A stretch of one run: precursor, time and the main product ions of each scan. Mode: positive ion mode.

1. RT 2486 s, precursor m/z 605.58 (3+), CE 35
835.051 22
834.350 50
825.685 34
823.815 19
815.613 17
814.783 15
791.485 27
790.834 44
772.528 16
597.065 18
595.480 14
594.183 100
593.540 56
590.300 19
588.163 15
584.706 18
582.185 28
576.225 29
571.159 15
556.773 21
550.848 14
543.775 15

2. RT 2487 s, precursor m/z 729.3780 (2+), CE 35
1271.722 7
1254.421 6
1253.747 8
1182.704 10
1143.448 6
1126.335 11
1070.561 11
1069.570 49
1055.086 5
883.498 7
810.433 6
809.454 30
720.522 100
649.309 5
632.396 5
591.929 4
549.361 4
535.519 11
389.301 14
372.284 5
371.361 7
276.045 4

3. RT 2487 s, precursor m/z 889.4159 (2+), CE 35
1217.479 33
1042.132 41
1025.841 43
1019.205 57
1000.781 61
985.582 49
979.606 54
978.108 75
973.053 38
948.878 39
939.975 46
934.206 33
877.906 86
876.888 92
875.920 100
872.362 58
868.196 33
864.242 41
860.556 36
834.878 36
824.937 42
800.551 35

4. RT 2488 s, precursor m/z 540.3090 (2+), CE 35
865.577 100
852.494 38
847.586 5
835.619 8
834.533 50
764.447 92
755.470 8
636.495 8
531.296 51
527.334 11
522.649 12
518.407 9
507.285 21
481.941 9
444.400 6
417.775 11
325.233 6
316.224 32
308.119 7
227.994 19
215.165 21
200.030 6

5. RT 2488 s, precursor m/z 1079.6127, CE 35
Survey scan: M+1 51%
1062.672 3
1061.555 11
1057.346 1
1044.667 2
965.502 2
865.490 36
852.523 100
848.563 14
847.435 8
837.462 1
834.500 6
830.558 5
829.937 1
764.416 7
746.622 5
638.456 4
636.376 1
620.481 2
537.303 2
535.307 1

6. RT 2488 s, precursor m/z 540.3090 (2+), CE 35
866.599 24
865.532 100
853.593 11
852.565 30
835.575 18
834.541 32
765.561 21
764.441 85
755.412 9
636.521 8
531.996 14
531.326 67
527.368 7
518.357 13
507.364 14
481.674 8
472.860 10
417.916 11
316.191 41
308.218 7
228.053 16
215.143 19

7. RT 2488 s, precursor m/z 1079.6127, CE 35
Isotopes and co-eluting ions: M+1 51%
1062.574 12
1061.496 10
1045.650 3
1044.499 2
866.579 20
865.509 47
853.537 56
852.545 100
849.516 4
848.534 17
847.494 10
835.587 3
834.510 3
831.424 4
830.474 6
765.583 6
764.456 10
747.557 2
639.427 3
638.488 5
620.455 2
535.250 2

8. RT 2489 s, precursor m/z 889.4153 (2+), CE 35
1764.516 42
1611.461 28
1564.450 40
1244.389 33
1190.056 31
1023.188 33
1008.648 100
997.342 26
988.504 72
966.809 96
950.331 59
919.336 42
903.698 61
876.940 37
873.842 34
869.344 33
868.065 76
852.418 30
850.192 54
809.716 61
782.310 37
773.552 29

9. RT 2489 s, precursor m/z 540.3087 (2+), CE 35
865.566 100
852.565 35
847.460 5
834.490 41
764.476 80
755.477 9
636.437 8
531.300 41
527.450 9
522.629 9
518.403 10
507.439 15
481.654 10
472.766 7
444.300 4
422.342 4
417.855 8
316.202 34
308.231 8
228.087 14
215.124 18
200.163 6

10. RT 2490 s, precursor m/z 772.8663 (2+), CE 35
1412.615 12
1283.734 7
1196.662 5
1142.485 9
1139.646 35
940.644 10
929.417 50
880.412 4
827.503 100
810.368 4
809.419 16
755.454 12
754.807 8
718.362 94
706.992 9
700.400 10
697.932 14
616.376 17
605.200 7
490.436 5
406.149 6
388.328 4

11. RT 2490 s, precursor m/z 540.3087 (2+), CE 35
866.541 31
865.456 100
853.654 11
852.530 38
835.552 16
834.559 31
765.581 21
764.524 76
755.486 8
636.438 7
531.390 67
527.434 8
518.304 12
507.497 18
472.679 7
444.309 6
417.865 6
316.189 46
308.276 6
228.107 15
215.060 22
200.169 8

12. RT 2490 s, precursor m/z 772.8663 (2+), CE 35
1412.504 5
1283.677 8
1196.609 8
1142.491 7
1140.612 9
1139.552 29
1055.383 6
940.594 13
930.504 6
929.463 32
828.608 12
827.444 100
809.442 8
719.361 9
718.367 93
707.010 5
700.317 9
697.845 7
616.401 26
605.248 7
406.210 7
388.336 5

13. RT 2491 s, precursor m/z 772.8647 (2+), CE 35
1412.535 9
1283.654 7
1196.575 6
1142.521 9
1139.516 33
1055.425 4
940.510 9
929.494 36
827.400 100
810.630 3
809.442 5
755.177 8
718.396 96
706.865 8
700.294 8
697.921 4
695.547 4
616.337 21
605.349 8
598.659 3
406.151 4
388.258 6

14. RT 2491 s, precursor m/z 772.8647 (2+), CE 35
1412.572 8
1283.636 9
1196.616 8
1142.525 9
1140.658 6
1139.549 30
1055.381 4
940.551 13
930.355 6
929.370 29
828.416 17
827.399 81
810.390 4
755.485 5
719.530 9
718.357 100
706.949 4
697.751 8
616.352 17
605.388 11
406.044 4
403.211 4

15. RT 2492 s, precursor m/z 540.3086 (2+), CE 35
866.598 34
865.503 100
853.530 14
852.548 33
835.682 17
834.522 39
765.420 21
764.421 87
755.526 9
636.392 10
531.874 24
531.246 70
527.360 16
518.374 17
507.434 23
472.753 8
426.742 7
316.266 44
308.235 8
228.102 23
215.175 24
200.186 8

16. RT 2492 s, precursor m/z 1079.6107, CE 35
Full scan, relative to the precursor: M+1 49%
1062.564 14
1061.531 9
1044.699 3
965.557 3
866.660 24
865.523 43
853.539 56
852.523 100
849.395 7
848.510 15
847.685 8
835.590 3
834.541 4
831.471 5
830.595 6
765.567 5
764.470 11
746.434 2
639.440 2
638.423 8
636.456 4
620.403 3

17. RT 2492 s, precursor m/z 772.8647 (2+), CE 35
1413.705 7
1412.721 6
1284.434 6
1196.529 6
1143.486 10
1142.545 9
1140.529 23
1139.564 24
941.539 7
940.418 8
930.522 17
929.434 30
828.490 43
827.437 100
755.451 9
719.345 37
718.380 97
707.127 11
700.329 8
698.626 7
616.399 22
406.240 8

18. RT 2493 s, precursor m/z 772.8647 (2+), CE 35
1412.688 8
1283.662 5
1196.618 9
1142.523 12
1139.532 29
1055.479 7
940.541 12
929.477 30
827.514 95
810.528 3
809.476 6
755.000 5
718.321 100
706.874 5
700.356 6
697.905 9
616.439 17
605.401 8
598.716 4
406.196 6
403.110 3
388.295 3

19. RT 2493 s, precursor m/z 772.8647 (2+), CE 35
1412.735 9
1283.623 6
1196.605 6
1142.553 7
1140.636 7
1139.574 31
940.503 14
930.488 5
929.457 39
828.548 11
827.396 94
810.475 6
755.200 5
719.447 9
718.349 100
706.764 7
700.287 5
697.871 11
616.352 22
605.361 12
406.227 8
388.318 4

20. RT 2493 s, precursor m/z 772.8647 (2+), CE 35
1413.638 10
1284.591 6
1143.494 8
1142.565 8
1140.579 26
1139.573 23
940.565 13
930.453 21
929.431 27
828.461 51
827.449 95
809.456 8
755.577 8
719.359 50
718.357 100
707.250 11
700.244 7
697.949 8
617.481 6
616.363 24
605.320 12
406.192 6

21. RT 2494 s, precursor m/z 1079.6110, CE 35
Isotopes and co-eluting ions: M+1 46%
1063.543 2
1062.593 8
1061.590 14
1045.618 2
1044.552 3
866.516 19
865.520 43
853.545 42
852.571 100
849.523 5
848.517 13
847.662 10
835.611 4
834.520 5
831.485 4
830.539 6
765.581 4
764.490 10
746.537 3
638.530 6
636.496 3
620.459 2

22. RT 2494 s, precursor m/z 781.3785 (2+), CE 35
1092.398 59
1071.822 29
1040.613 35
1001.534 29
955.125 70
950.380 97
946.662 38
912.836 45
902.323 55
896.158 63
876.079 33
842.652 32
827.370 64
811.656 38
806.742 47
770.132 88
763.538 58
759.805 40
752.038 49
750.170 34
683.292 32
670.869 100

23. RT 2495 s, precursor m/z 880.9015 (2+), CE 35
1526.587 5
1412.581 6
1358.673 9
1283.625 5
1196.612 8
1156.584 10
1139.608 46
1043.569 100
1026.594 8
1025.519 11
929.424 32
863.218 20
832.419 23
814.469 4
807.484 10
798.495 2
718.349 66
700.388 11
622.367 21
605.327 8
604.278 9
569.165 3

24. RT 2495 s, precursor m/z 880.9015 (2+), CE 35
1526.779 5
1412.656 10
1358.552 7
1283.629 8
1196.471 7
1156.521 9
1139.520 43
1044.458 9
1043.499 100
1026.543 8
1025.557 12
929.514 24
863.558 12
862.926 4
832.452 26
807.631 18
719.310 6
718.365 87
700.354 9
622.309 23
605.346 8
604.361 6

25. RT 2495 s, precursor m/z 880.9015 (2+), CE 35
1412.624 7
1358.465 9
1283.657 9
1196.466 7
1156.564 10
1140.592 15
1139.563 45
1044.519 44
1043.489 99
1026.564 11
1025.511 8
930.465 9
929.429 31
863.323 15
833.390 10
832.376 26
807.717 20
719.402 23
718.314 100
700.360 10
622.263 21
605.315 13

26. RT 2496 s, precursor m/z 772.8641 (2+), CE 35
1413.671 8
1412.767 7
1283.642 7
1197.629 7
1196.588 7
1142.625 7
1140.594 22
1139.503 26
940.597 10
930.555 20
929.411 31
828.471 37
827.431 97
755.390 7
719.345 47
718.319 100
707.081 8
698.058 14
617.346 9
616.377 25
605.398 10
406.149 9

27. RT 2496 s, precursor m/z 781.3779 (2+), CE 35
1005.228 44
987.386 61
956.231 25
927.790 56
916.373 42
883.697 25
797.896 36
769.247 29
765.195 61
764.160 63
762.949 26
757.764 45
754.388 20
746.694 19
745.028 67
726.821 100
699.039 51
691.384 30
685.180 19
667.331 25
589.749 40
561.910 20

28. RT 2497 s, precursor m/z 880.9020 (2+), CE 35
1412.551 5
1358.584 6
1196.505 11
1156.600 9
1140.755 6
1139.558 37
1044.490 19
1043.501 100
1026.544 9
1025.541 7
929.478 26
863.553 12
862.920 7
832.395 25
807.529 14
719.383 6
718.349 81
700.365 9
622.319 18
605.438 10
604.586 6
565.320 5

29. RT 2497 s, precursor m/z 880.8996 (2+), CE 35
1526.629 7
1412.577 8
1358.475 8
1283.645 9
1196.500 5
1156.683 11
1139.546 54
1043.563 100
1026.588 13
1025.576 14
929.487 33
912.412 3
863.182 20
832.400 27
814.232 3
807.562 23
718.334 90
700.324 8
622.288 19
605.415 8
604.417 10
565.255 3

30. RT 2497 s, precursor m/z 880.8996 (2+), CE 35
1412.773 10
1283.522 8
1196.560 14
1140.661 20
1139.580 45
1044.513 55
1043.543 83
1026.592 15
1025.675 10
930.505 10
929.427 37
863.967 8
863.320 18
833.495 16
832.510 26
807.734 23
719.454 23
718.369 100
700.405 11
623.289 8
622.267 25
605.396 16

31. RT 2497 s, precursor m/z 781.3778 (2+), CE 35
1204.522 20
1105.710 23
1049.471 23
1014.465 21
1005.208 66
927.774 56
891.551 20
888.566 27
863.940 51
772.541 36
770.862 52
769.537 60
742.478 100
731.284 32
715.565 28
711.866 26
709.144 37
684.198 20
670.341 71
629.214 28
597.336 21
523.579 26

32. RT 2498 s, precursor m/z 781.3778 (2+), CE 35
1492.884 28
1166.056 38
1122.552 42
1105.879 38
1061.844 56
1053.680 35
1040.648 24
1018.954 56
1001.265 32
974.461 41
927.524 57
894.768 55
767.549 63
764.521 30
748.698 100
745.120 93
737.316 72
718.842 35
709.231 55
673.963 44
671.177 23
573.883 31

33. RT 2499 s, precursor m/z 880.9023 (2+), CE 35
1412.707 7
1358.698 7
1283.657 7
1196.473 10
1156.676 10
1139.596 56
1044.463 21
1043.475 100
1026.500 12
1025.499 10
929.477 33
863.549 13
862.908 6
833.542 6
832.435 28
815.533 5
807.630 17
718.385 98
700.401 11
622.312 21
605.284 11
604.409 7

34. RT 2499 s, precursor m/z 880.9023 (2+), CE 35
1526.723 4
1412.478 7
1358.711 6
1283.454 9
1271.436 4
1196.479 11
1156.627 17
1139.559 38
1043.492 100
1026.569 6
1025.446 12
929.487 28
864.189 4
863.257 17
832.461 21
814.796 4
807.483 21
798.459 5
718.406 84
700.273 11
622.350 15
605.370 7

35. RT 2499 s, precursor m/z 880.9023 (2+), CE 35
1358.548 7
1196.559 9
1140.541 16
1139.523 40
1044.507 61
1043.495 67
1026.489 8
1025.648 7
930.553 9
929.405 28
863.333 16
833.470 14
832.495 19
815.456 7
808.070 9
807.424 9
719.444 13
718.382 100
700.325 12
623.323 9
622.266 17
605.380 15

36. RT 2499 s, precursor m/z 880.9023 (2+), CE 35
1359.540 10
1197.592 7
1157.727 9
1140.576 32
1139.574 31
1045.466 27
1044.507 100
1043.465 25
1026.517 10
930.461 14
929.446 31
864.083 15
863.449 9
833.469 20
832.587 11
808.101 21
719.383 34
718.359 89
700.328 9
623.307 16
622.221 10
605.334 15

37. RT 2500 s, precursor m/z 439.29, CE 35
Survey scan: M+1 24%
429.993 11
421.389 5
420.730 2
416.336 10
415.249 42
398.420 1
393.108 1
379.106 1
326.297 100
318.183 2
308.169 3
229.179 58
210.978 38
206.133 3
205.055 35
188.967 2
188.012 17
183.086 9
146.010 2

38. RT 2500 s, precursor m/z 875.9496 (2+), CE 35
1450.766 6
1322.579 7
1235.703 6
1136.545 8
1135.534 20
1123.607 10
1122.582 23
1117.516 5
1024.540 41
1023.555 100
861.587 19
860.512 67
858.191 18
856.476 8
776.493 6
767.616 10
728.335 25
711.444 20
710.415 29
693.500 8
617.523 6
616.415 31

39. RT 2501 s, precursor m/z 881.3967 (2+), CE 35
1359.586 10
1157.560 8
1140.587 32
1139.529 35
1045.540 22
1044.502 100
1043.465 22
1027.565 9
1026.523 13
930.456 17
929.421 31
863.716 13
833.516 25
832.554 11
815.456 8
807.952 16
719.362 35
718.379 89
700.285 11
623.287 20
622.403 9
605.338 17

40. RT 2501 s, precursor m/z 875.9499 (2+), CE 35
1450.858 5
1322.740 9
1235.550 7
1135.595 17
1122.613 20
1117.524 8
1023.526 100
891.581 5
860.467 70
858.584 16
857.632 6
856.617 5
776.540 11
767.460 7
728.367 22
711.366 16
710.425 19
693.394 9
692.439 6
672.518 4
616.452 29
415.327 4

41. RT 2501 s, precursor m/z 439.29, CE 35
429.949 26
416.307 24
415.307 100
393.387 2
359.888 1
331.186 6
326.286 99
319.119 1
318.177 2
308.317 2
230.251 3
229.199 41
211.013 36
206.096 11
205.021 64
189.095 4
188.165 37
183.125 8
145.991 4

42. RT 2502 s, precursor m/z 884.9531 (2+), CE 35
1141.556 7
1140.594 15
1136.595 10
1135.518 27
1117.543 8
1042.564 32
1041.579 100
873.566 12
867.523 12
861.362 15
860.359 6
857.544 6
856.284 15
819.434 10
785.683 9
746.510 11
728.464 21
711.436 13
710.345 26
635.546 12
634.445 75
617.283 6

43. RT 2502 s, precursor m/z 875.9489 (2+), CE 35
1322.731 8
1235.759 7
1136.698 10
1135.560 22
1123.646 9
1122.562 18
1024.606 36
1023.537 100
861.610 24
860.526 64
858.504 14
856.438 10
776.706 11
767.537 7
728.414 26
711.453 17
710.444 28
693.448 9
672.497 11
617.373 7
616.386 27
415.404 8

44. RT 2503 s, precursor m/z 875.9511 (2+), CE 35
1235.678 6
1135.732 14
1122.681 23
1117.603 6
1023.552 100
860.541 60
859.896 10
858.495 18
857.500 6
856.483 8
776.534 7
767.377 6
728.422 22
711.415 6
710.437 27
693.471 6
672.454 15
654.531 6
616.409 20
611.416 5
462.373 8
415.364 7

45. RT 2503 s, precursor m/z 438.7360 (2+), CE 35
673.524 8
672.437 100
647.396 1
559.512 2
546.375 2
463.389 2
462.307 44
444.280 2
429.832 11
421.031 2
416.331 2
415.265 40
331.306 2
326.240 19
318.346 1
230.258 1
229.081 5
211.061 4
205.093 23
188.116 14
183.085 1
146.035 2

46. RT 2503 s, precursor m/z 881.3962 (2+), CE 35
1359.432 9
1197.593 9
1196.606 8
1140.566 30
1139.598 38
1045.523 36
1044.528 100
1043.711 26
1027.512 10
1026.412 11
930.478 18
929.419 32
863.776 20
834.447 8
833.492 29
808.203 23
719.379 39
718.366 86
700.368 11
623.278 22
622.249 9
605.334 11

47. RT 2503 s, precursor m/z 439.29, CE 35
431.166 1
429.990 27
426.325 3
421.888 3
421.074 6
418.206 1
416.308 23
415.268 100
397.270 2
331.245 5
326.346 40
308.317 1
230.224 2
229.128 15
211.033 12
206.035 6
205.043 55
188.978 4
188.027 36
183.034 4
145.958 4
144.049 2

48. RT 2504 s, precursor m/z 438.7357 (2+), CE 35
673.431 6
672.426 100
654.561 1
647.290 2
559.444 1
546.292 2
463.247 2
462.278 42
444.275 2
430.379 1
429.758 10
416.425 2
415.266 40
331.290 2
326.279 9
230.258 1
229.178 2
211.062 3
205.073 21
187.996 14
145.958 2

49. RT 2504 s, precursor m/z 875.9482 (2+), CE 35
1136.547 9
1135.498 16
1123.627 9
1122.580 25
1024.646 42
1023.564 100
861.549 23
860.497 77
858.421 37
856.459 8
728.339 22
711.415 18
710.372 25
693.407 11
672.561 18
654.404 7
629.264 9
617.536 8
616.423 29
462.324 13
444.353 9
415.329 15

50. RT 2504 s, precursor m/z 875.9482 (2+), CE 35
1235.672 8
1135.562 18
1122.553 29
1117.524 7
1023.634 100
1022.992 7
860.488 68
858.522 21
857.736 9
840.560 9
776.541 10
767.543 7
728.325 23
711.417 12
710.417 24
693.416 10
672.521 38
654.328 7
616.520 21
546.409 7
462.284 17
415.354 16

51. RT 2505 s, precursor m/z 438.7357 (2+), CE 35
674.419 2
673.429 33
672.437 100
654.345 2
647.395 2
546.335 2
463.408 9
462.270 52
444.266 2
430.422 3
429.744 10
416.223 10
415.295 43
331.286 2
326.235 10
229.212 5
211.084 5
206.086 3
205.031 29
189.140 2
188.070 18
146.025 2

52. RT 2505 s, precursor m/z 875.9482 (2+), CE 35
1136.581 10
1135.568 19
1123.584 12
1122.520 15
1025.543 13
1024.543 48
1023.580 100
861.477 29
860.503 64
859.489 10
858.556 45
776.729 15
767.674 10
728.305 29
711.409 22
710.488 31
672.536 27
617.474 9
616.479 30
462.380 20
444.213 10
415.312 18

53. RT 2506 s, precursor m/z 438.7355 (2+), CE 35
673.530 7
672.412 100
546.355 2
463.344 2
462.285 42
444.286 2
429.785 9
420.880 1
416.348 2
415.283 36
331.311 1
326.231 7
229.271 3
211.081 2
205.000 25
188.047 14
146.090 2

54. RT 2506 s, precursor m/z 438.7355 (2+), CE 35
674.355 2
673.421 34
672.415 100
654.509 1
559.322 1
546.282 3
463.323 10
462.298 52
444.195 2
429.956 15
420.940 3
416.284 10
415.268 38
331.269 2
326.265 10
229.088 4
211.065 4
206.063 3
205.101 30
189.086 2
188.079 16
145.985 2

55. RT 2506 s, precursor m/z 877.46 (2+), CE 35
1136.602 22
1123.708 21
1025.607 25
1024.633 100
1023.589 70
861.487 61
860.622 53
859.536 51
858.631 66
858.016 35
729.468 20
728.382 27
712.487 21
711.488 31
673.423 28
672.421 84
654.419 24
617.446 21
616.389 29
462.291 55
444.258 21
415.352 61

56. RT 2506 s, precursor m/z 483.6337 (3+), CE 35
660.807 1
659.512 100
645.514 1
609.979 12
528.527 3
464.465 1
439.976 11
430.649 2

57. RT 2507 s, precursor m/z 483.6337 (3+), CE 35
660.575 1
659.665 100
610.150 10
528.615 3
440.060 9
430.853 2
406.834 1

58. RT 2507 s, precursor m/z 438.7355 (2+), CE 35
674.484 2
673.427 35
672.435 100
559.330 1
546.326 2
464.227 1
463.369 8
462.267 48
444.354 2
429.913 17
421.226 2
416.333 11
415.271 43
331.327 2
326.246 8
229.186 3
211.078 2
206.096 4
205.067 32
189.071 2
188.128 15
146.043 3

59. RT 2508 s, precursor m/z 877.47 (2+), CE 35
1025.645 26
1024.549 63
1023.666 38
861.551 41
860.521 37
859.486 60
858.508 100
814.463 13
768.127 11
748.319 12
712.401 12
711.395 19
693.440 14
673.447 24
672.405 78
654.466 28
616.424 17
546.343 18
462.294 63
444.243 19
415.360 58
414.756 15

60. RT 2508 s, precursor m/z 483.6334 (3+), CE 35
659.533 100
645.608 2
609.961 9
602.898 1
528.371 2
464.527 1
439.974 11
430.738 4

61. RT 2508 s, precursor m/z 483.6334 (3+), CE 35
660.631 2
659.625 100
610.586 3
609.936 7
528.567 3
440.030 11
430.847 2

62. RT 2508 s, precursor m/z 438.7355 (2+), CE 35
674.442 30
673.440 100
672.483 33
547.467 2
464.406 9
463.301 32
462.273 35
430.958 6
430.276 15
421.346 3
417.290 6
416.242 31
415.291 26
331.300 2
326.196 17
229.132 11
210.988 7
206.112 9
205.043 31
189.020 4
187.981 16
146.025 2

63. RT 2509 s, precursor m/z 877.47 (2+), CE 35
1136.472 14
1025.576 19
1024.624 41
1023.684 44
861.546 29
860.585 20
859.623 55
858.530 95
840.479 14
728.332 16
711.437 15
673.440 37
672.444 100
655.437 13
654.471 31
617.448 13
616.469 19
546.324 17
462.284 63
444.242 31
416.380 14
415.309 75

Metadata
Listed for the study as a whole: food metagenome, blank sample
Acquired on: LTQ-FT (Thermo Fisher Scientific)
Run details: food: Lactic acid bacteria beverages; organism: food metagenome
Study: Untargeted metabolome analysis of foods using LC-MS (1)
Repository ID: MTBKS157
